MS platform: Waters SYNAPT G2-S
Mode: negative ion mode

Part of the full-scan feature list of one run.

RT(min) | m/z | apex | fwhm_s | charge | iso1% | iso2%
12.89 | 713.554 | 2.5e2 | 10 | - | - | -
12.91 | 691.515 | 3.2e2 | 20 | - | - | -
12.91 | 295.158 | 2.4e2 | 8 | - | - | -
12.93 | 841.450 | 6.8e2 | 4 | - | - | -
12.93 | 564.534 | 6.8e2 | 14 | 1 | 44 | -
12.93 | 760.519 | 6.7e2 | 20 | - | - | -
12.93 | 832.584 | 5.1e2 | 16 | - | - | -
12.93 | 699.498 | 4.9e2 | 7 | 1 | 43 | -
12.93 | 425.400 | 4.4e2 | 11 | - | - | -
12.93 | 652.587 | 4.1e2 | 14 | - | - | -
12.93 | 872.557 | 3.6e2 | 4 | - | - | -
12.93 | 664.457 | 3.5e2 | 18 | 1 | 55 | -
12.93 | 929.586 | 3.3e2 | 20 | - | - | -
12.93 | 733.529 | 3.0e2 | 27 | - | - | -
12.94 | 789.525 | 4.9e2 | 29 | - | - | -
12.94 | 702.508 | 2.6e2 | 26 | - | - | -
12.96 | 600.511 | 6.4e2 | 13 | - | - | -
12.96 | 819.504 | 4.5e2 | 9 | - | - | -
12.96 | 800.552 | 4.4e2 | 17 | - | - | -
12.96 | 874.463 | 2.7e2 | 18 | - | - | -
12.98 | 770.550 | 3.5e2 | 15 | 1 | 53 | -
12.98 | 821.545 | 2.9e2 | 6 | - | - | -
12.98 | 875.470 | 2.6e2 | 23 | - | - | -
12.99 | 653.509 | 1.2e3 | 11 | 1 | 41 | -
12.99 | 752.550 | 4.3e2 | 31 | - | - | -
12.99 | 507.479 | 3.2e2 | 14 | - | - | -
12.99 | 694.636 | 2.5e2 | 17 | - | - | -
12.99 | 237.037 | 2.5e2 | 20 | - | - | -
13.02 | 811.532 | 9.0e2 | 18 | - | - | -
13.02 | 718.533 | 8.3e2 | 29 | 1 | 51 | -
13.02 | 726.538 | 5.9e2 | 13 | - | - | -
13.02 | 846.547 | 4.4e2 | 12 | 1 | 69 | -
13.02 | 803.552 | 4.2e2 | 7 | - | - | -
13.02 | 636.558 | 4.1e2 | 9 | - | - | -
13.02 | 793.511 | 3.9e2 | 13 | - | - | -
13.02 | 873.539 | 3.8e2 | 10 | - | - | -
13.02 | 772.577 | 3.5e2 | 11 | - | - | -
13.02 | 756.557 | 3.0e2 | 23 | - | - | -
13.02 | 627.531 | 2.9e2 | 13 | - | - | -
13.02 | 820.512 | 2.7e2 | 15 | 1 | 55 | -
